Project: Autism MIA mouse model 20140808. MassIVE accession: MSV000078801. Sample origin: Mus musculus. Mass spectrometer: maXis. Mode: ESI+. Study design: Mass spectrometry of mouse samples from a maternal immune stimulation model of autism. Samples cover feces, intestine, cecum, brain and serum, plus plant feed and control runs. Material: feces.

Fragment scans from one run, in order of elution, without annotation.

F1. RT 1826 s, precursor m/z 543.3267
strong (>30%): 498.5003 280.1699 489.4760 378.9091 483.9005 324.2909 500.4868 398.1877 404.2456 164.1233 190.0861 317.0663 426.3153 313.0991

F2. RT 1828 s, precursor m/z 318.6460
strong (>30%): 307.1911 306.1929 271.1476 271.1804 277.1660 286.1501 264.1375 249.1515 304.6944 240.1511 246.0030 284.1345 184.2188 198.1274

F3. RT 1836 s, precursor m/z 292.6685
strong (>30%): 288.6815 236.1069 281.1563 289.6839 245.1415 289.1830 241.1583 131.0636 147.0594 131.9963 209.1505 237.1622 250.1646 200.1368

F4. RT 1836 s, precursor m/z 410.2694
strong (>30%): 397.1446 359.8447 175.1438 408.2250 368.2442 408.3233 122.0634 365.2740 396.3089 130.0752 375.6878 371.2533 383.2914 257.0533

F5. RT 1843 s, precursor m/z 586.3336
strong (>30%): 545.3117 286.0713 586.3282 451.2902 457.3188 544.3006 565.3401 564.3509 252.2711 528.8128 563.3264 175.1440 189.1717 573.6442

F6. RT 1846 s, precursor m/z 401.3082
strong (>30%): 383.3001 337.2500 187.1157 390.0834 386.3693 213.1756 380.7771 383.3287 135.1207 192.9673 384.3023 387.2923 176.1174 235.1090

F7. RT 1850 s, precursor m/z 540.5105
strong (>30%): 540.5105 170.1533 498.9843 189.1661 187.1831 486.6864 195.1361 341.2469 538.2970 155.0041 460.4962 511.0265
medium (5-30%): 510.6715 491.2283

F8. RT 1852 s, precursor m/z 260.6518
strong (>30%): 154.9414 118.9206 172.9589 229.9878 101.0576 164.1081 192.9554 151.0246 172.1048
medium (5-30%): 136.9298 156.9960 156.9312 256.1364 205.0673

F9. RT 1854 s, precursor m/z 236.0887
strong (>30%): 93.0588 226.1021 190.1026 169.0533 213.1088 224.1390 193.0253 218.1073 226.1290 146.9206 206.1050 135.0795 174.1637 217.0777

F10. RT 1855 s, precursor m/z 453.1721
strong (>30%): 189.1641 415.3221 416.3390 433.3357 197.1355 417.1643 421.2396 106.0653 203.1525 373.1293 375.2757 185.1294 285.1006 229.1915

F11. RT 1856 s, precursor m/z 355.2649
strong (>30%): 355.2644 225.1704 331.1521 236.1470 107.1021 314.1135 344.2734 314.3038 164.0699 204.8140 282.1874 291.1322 338.4175 337.1604

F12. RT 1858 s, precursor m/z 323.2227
strong (>30%): 305.2057 302.6709 169.0921 303.1439 312.1775 275.0811 303.1797 123.0451 277.2124 224.1748 227.0851 300.1475 302.1508 155.0685
